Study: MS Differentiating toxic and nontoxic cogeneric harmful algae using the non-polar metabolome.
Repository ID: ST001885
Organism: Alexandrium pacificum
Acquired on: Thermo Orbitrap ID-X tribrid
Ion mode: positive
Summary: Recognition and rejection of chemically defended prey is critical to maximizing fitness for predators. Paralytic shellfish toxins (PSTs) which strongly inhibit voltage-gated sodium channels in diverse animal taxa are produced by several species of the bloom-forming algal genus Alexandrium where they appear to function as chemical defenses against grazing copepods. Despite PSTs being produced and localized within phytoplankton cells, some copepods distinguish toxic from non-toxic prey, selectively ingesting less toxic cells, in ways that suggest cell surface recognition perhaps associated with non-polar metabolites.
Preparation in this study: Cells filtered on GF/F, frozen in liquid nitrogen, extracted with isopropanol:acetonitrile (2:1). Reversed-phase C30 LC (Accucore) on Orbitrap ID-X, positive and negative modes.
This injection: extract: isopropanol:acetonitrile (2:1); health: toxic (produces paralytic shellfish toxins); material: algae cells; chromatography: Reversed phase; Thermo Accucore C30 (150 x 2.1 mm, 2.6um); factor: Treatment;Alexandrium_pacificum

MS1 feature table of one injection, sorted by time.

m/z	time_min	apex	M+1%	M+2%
436.342	5.89	1.7e6	-	-
778.667	5.90	4.6e5	44	-
636.556	5.93	9.5e5	39	8
762.603	5.96	7.6e5	52	15
958.771	5.99	2.4e6	67	22
972.786	5.99	1.7e6	59	22
888.692	5.99	1.2e6	63	17
893.648	5.99	7.2e5	59	14
916.724	6.00	1.5e6	63	15
660.556	6.01	8.2e5	40	13
629.550	6.04	7.1e5	42	10
938.708	6.08	2.4e6	64	16
966.739	6.08	2.4e6	63	22
943.663	6.08	1.1e6	60	21
982.771	6.08	7.5e5	69	18
614.514	6.08	4.8e5	37	-
1022.802	6.09	2.7e6	68	26
996.786	6.09	4.6e5	82	24
792.683	6.10	5.8e5	44	21
769.607	6.12	7.8e5	48	13
1110.833	6.12	6.1e5	82	28
747.625	6.12	5.9e5	52	18
610.541	6.13	8.4e5	35	-
930.740	6.13	5.6e5	55	-
902.708	6.13	4.8e5	62	-
1280.075	6.13	9.0e5	104	42
568.566	6.14	3.3e6	39	8
590.548	6.14	4.7e5	39	-
832.607	6.15	1.3e6	51	15
820.607	6.18	8.2e5	52	14
652.672	6.19	3.2e6	50	11
565.567	6.19	2.8e6	37	8
666.687	6.19	2.8e6	41	9
967.579	6.19	2.5e6	74	21
610.625	6.19	1.3e6	40	8
1054.684	6.19	8.7e5	83	29
1068.700	6.19	8.2e5	81	24
636.556	6.20	7.3e5	47	-
957.679	6.20	7.0e5	65	23
966.572	6.20	5.5e5	-	-
952.724	6.21	8.0e5	66	18
980.755	6.21	8.0e5	59	-
830.687	6.23	1.8e6	51	16
760.609	6.23	1.2e6	47	30
844.703	6.23	1.1e6	58	15
788.640	6.23	1.1e6	55	-
1060.818	6.27	1.1e6	74	22
958.771	6.27	6.4e5	61	17
1018.771	6.27	6.0e5	69	23
990.739	6.28	6.8e5	70	-
1074.833	6.28	6.4e5	82	28
616.509	6.30	4.9e5	46	-
712.588	6.31	1.3e6	46	8
943.499	6.32	2.1e6	73	38
925.488	6.32	9.4e5	73	34
908.755	6.33	2.7e6	57	18
984.786	6.33	2.6e6	75	22
691.527	6.33	2.0e6	45	13
880.703	6.33	1.9e6	60	16
914.708	6.33	1.8e6	60	21
998.802	6.33	1.8e6	70	19
838.677	6.33	1.6e6	56	13
810.625	6.33	1.5e6	59	17
942.739	6.33	1.4e6	63	22
894.718	6.33	1.2e6	51	18
714.603	6.33	1.1e6	47	11
838.656	6.33	9.4e5	59	19
919.663	6.33	5.8e5	48	18
922.771	6.34	1.6e6	62	22
866.708	6.34	1.2e6	58	15
644.561	6.34	1.1e6	49	12
843.632	6.34	5.3e5	63	-
900.729	6.35	1.0e6	55	17
940.724	6.35	6.2e5	52	-
769.607	6.35	5.8e5	45	-
836.640	6.35	5.2e5	48	-
1008.786	6.36	1.1e6	66	-
966.739	6.36	7.1e5	62	-
660.556	6.36	6.4e5	53	14
906.718	6.36	6.3e5	-	-
480.514	6.36	4.9e5	39	-
938.708	6.37	1.0e6	57	-
1010.802	6.37	8.7e5	77	21
1022.802	6.37	8.5e5	74	-
830.687	6.38	5.4e5	53	-
747.625	6.39	1.7e6	52	12
906.661	6.40	2.1e6	68	20
883.585	6.40	9.9e5	75	19
672.593	6.40	7.6e5	49	-
1254.866	6.40	7.3e5	79	29
842.687	6.40	6.0e5	76	-
948.708	6.40	5.2e5	68	-
976.760	6.40	4.9e5	78	-
866.630	6.41	1.1e6	62	19
911.745	6.41	8.6e5	49	17
967.579	6.42	2.0e6	64	17
1022.744	6.42	8.2e5	75	-
1070.823	6.42	4.8e5	61	-
1060.818	6.42	4.8e5	66	-
1092.738	6.43	1.4e6	72	22
676.607	6.43	1.3e6	25	-
1046.744	6.43	1.0e6	67	-
852.692	6.43	9.6e5	54	-
762.709	6.43	9.5e5	42	17
712.609	6.43	7.3e5	46	-
952.703	6.43	6.8e5	58	-
880.724	6.43	6.7e5	61	18
1034.802	6.43	5.6e5	-	-
990.739	6.43	5.4e5	62	-
932.734	6.43	4.8e5	-	-
720.662	6.44	1.2e6	52	14
857.648	6.44	8.5e5	45	-
859.252	6.44	6.7e5	76	46
1006.749	6.44	6.6e5	59	-
437.345	6.44	5.0e5	-	-
832.241	6.45	2.7e6	60	45
854.630	6.45	9.6e5	57	16
883.664	6.45	4.7e5	-	-
1160.003	6.46	3.4e6	71	30
675.604	6.46	3.0e6	-	-
697.586	6.46	1.7e6	49	13
723.601	6.46	1.2e6	45	-
746.677	6.46	7.7e5	71	-
964.724	6.46	7.0e5	57	-
878.708	6.46	6.3e5	62	-
788.724	6.46	5.3e5	56	-
659.483	6.46	4.9e5	46	-
836.640	6.46	4.7e5	59	-
586.541	6.47	3.4e6	45	-
701.619	6.47	2.6e6	49	10
890.708	6.47	1.7e6	54	19
371.316	6.47	1.6e6	-	-
872.698	6.47	1.4e6	63	-
392.288	6.47	1.4e6	13	-
551.504	6.47	1.0e6	41	-
902.687	6.47	9.6e5	60	-
920.698	6.47	9.2e5	72	-
960.786	6.47	9.2e5	59	-
1155.047	6.47	7.1e5	96	41
1028.734	6.47	5.7e5	69	-
974.802	6.47	5.6e5	55	-
814.656	6.47	5.4e5	38	-
948.729	6.47	5.0e5	69	-
738.624	6.47	4.7e5	61	-
1181.063	6.48	1.4e6	72	34
313.274	6.48	7.8e5	19	-
864.693	6.48	7.1e5	55	-
640.588	6.48	6.0e5	51	-
577.519	6.48	2.4e6	44	9
1207.078	6.48	1.4e6	76	29
896.698	6.48	1.0e6	58	-
1104.063	6.48	9.1e5	64	20
710.593	6.48	7.9e5	34	-
878.687	6.48	7.9e5	-	-
899.818	6.48	7.8e5	59	-
922.714	6.49	2.9e6	51	-
743.559	6.49	2.5e6	50	13
940.723	6.49	2.4e6	56	-
766.635	6.49	7.7e5	60	-
927.669	6.49	7.0e5	71	25
685.499	6.49	6.6e5	37	-
525.488	6.49	6.0e5	45	-
542.514	6.49	5.5e5	53	-
339.289	6.49	4.7e5	-	-
1010.802	6.50	1.5e6	60	-
1024.817	6.50	1.0e6	65	20
736.609	6.50	1.0e6	30	-
554.598	6.50	7.0e5	37	-
968.755	6.50	5.0e5	83	-
864.671	6.51	5.2e5	45	-
820.703	6.51	4.9e5	47	-
643.527	6.51	4.7e5	57	-
612.593	6.51	4.6e5	42	-
638.572	6.52	1.6e6	47	-
535.556	6.52	1.3e6	38	-
648.593	6.52	9.8e5	52	-
622.661	6.52	8.8e5	47	-
636.677	6.52	6.6e5	43	-
806.687	6.52	6.1e5	-	-
856.703	6.53	7.9e5	70	-
769.574	6.53	6.2e5	40	-
1030.749	6.53	6.2e5	-	-
974.744	6.53	5.8e5	-	-
838.677	6.53	4.7e5	68	-
955.722	6.53	4.7e5	-	-
951.748	6.53	4.6e5	68	-
662.572	6.54	1.8e6	46	14
895.621	6.54	1.5e6	72	26
918.698	6.54	1.1e6	72	-
790.656	6.54	6.1e5	61	46
881.626	6.54	5.3e5	45	-
792.614	6.54	5.0e5	68	-
1254.866	6.55	2.1e6	76	33
774.625	6.55	6.2e5	-	-
1004.734	6.56	5.8e5	82	-
844.703	6.56	5.3e5	62	-
826.713	6.57	1.6e6	55	17
814.619	6.57	1.2e6	33	-
840.671	6.57	1.1e6	58	-
1116.771	6.57	1.0e6	81	37
